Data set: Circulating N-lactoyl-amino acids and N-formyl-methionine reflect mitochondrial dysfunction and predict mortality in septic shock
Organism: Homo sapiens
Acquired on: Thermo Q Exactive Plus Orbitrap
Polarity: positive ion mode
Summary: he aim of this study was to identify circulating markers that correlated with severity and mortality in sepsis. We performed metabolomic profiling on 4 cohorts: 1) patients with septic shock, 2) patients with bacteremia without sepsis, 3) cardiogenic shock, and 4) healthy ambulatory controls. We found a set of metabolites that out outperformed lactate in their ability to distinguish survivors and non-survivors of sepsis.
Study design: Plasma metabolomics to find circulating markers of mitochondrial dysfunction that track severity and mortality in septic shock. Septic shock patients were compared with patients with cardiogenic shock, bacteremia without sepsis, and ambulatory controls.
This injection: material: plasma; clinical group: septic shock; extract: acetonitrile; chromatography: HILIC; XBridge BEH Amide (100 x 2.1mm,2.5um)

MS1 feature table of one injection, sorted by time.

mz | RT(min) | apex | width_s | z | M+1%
203.139 | 6.71 | 2.3e5 | 19 | - | -
88.037 | 6.71 | 2.1e5 | 5 | - | -
75.946 | 6.71 | 2.1e5 | 8 | - | -
86.058 | 6.71 | 2.0e5 | 7 | - | -
236.090 | 6.71 | 1.5e5 | 7 | - | -
349.055 | 6.73 | 1.3e6 | 6 | - | -
371.075 | 6.73 | 9.7e5 | 7 | - | -
507.055 | 6.73 | 7.2e5 | 3 | - | -
683.064 | 6.73 | 6.6e5 | 7 | - | -
330.844 | 6.73 | 3.8e5 | 5 | - | -
83.060 | 6.73 | 3.7e5 | 24 | - | -
85.076 | 6.73 | 1.9e5 | 12 | - | -
99.092 | 6.73 | 1.6e5 | 9 | - | -
315.271 | 6.75 | 2.1e5 | 8 | - | -
70.065 | 6.75 | 1.3e5 | 5 | - | -
315.055 | 6.76 | 5.8e5 | 8 | - | -
315.105 | 6.78 | 5.8e5 | 7 | - | -
104.992 | 6.78 | 5.1e5 | 13 | - | -
315.115 | 6.78 | 1.7e5 | 8 | - | -
316.103 | 6.78 | 1.5e5 | 8 | - | -
975.155 | 6.78 | 1.2e5 | 8 | - | -
72.081 | 6.78 | 1.0e5 | 106 | - | -
81.045 | 6.78 | 9.6e4 | 81 | - | -
937.206 | 6.78 | 9.0e4 | 5 | - | -
250.111 | 6.78 | 8.5e4 | 12 | - | -
160.133 | 6.78 | 6.3e4 | 9 | - | -
315.095 | 6.80 | 1.1e6 | 6 | - | -
349.017 | 6.80 | 1.0e6 | 24 | - | -
337.062 | 6.80 | 9.3e5 | 22 | 1 | 15
375.009 | 6.80 | 6.1e5 | 18 | 1 | 16
393.057 | 6.80 | 4.0e5 | 8 | - | -
314.894 | 6.80 | 3.4e5 | 8 | - | -
351.159 | 6.80 | 3.3e5 | 7 | - | -
667.100 | 6.80 | 3.1e5 | 8 | - | -
74.096 | 6.80 | 2.8e5 | 33 | - | -
629.153 | 6.80 | 2.8e5 | 7 | - | -
124.087 | 6.80 | 2.3e5 | 102 | - | -
689.082 | 6.80 | 1.7e5 | 12 | - | -
157.061 | 6.80 | 1.6e5 | 42 | - | -
732.731 | 6.80 | 1.5e5 | 7 | 2 | 65
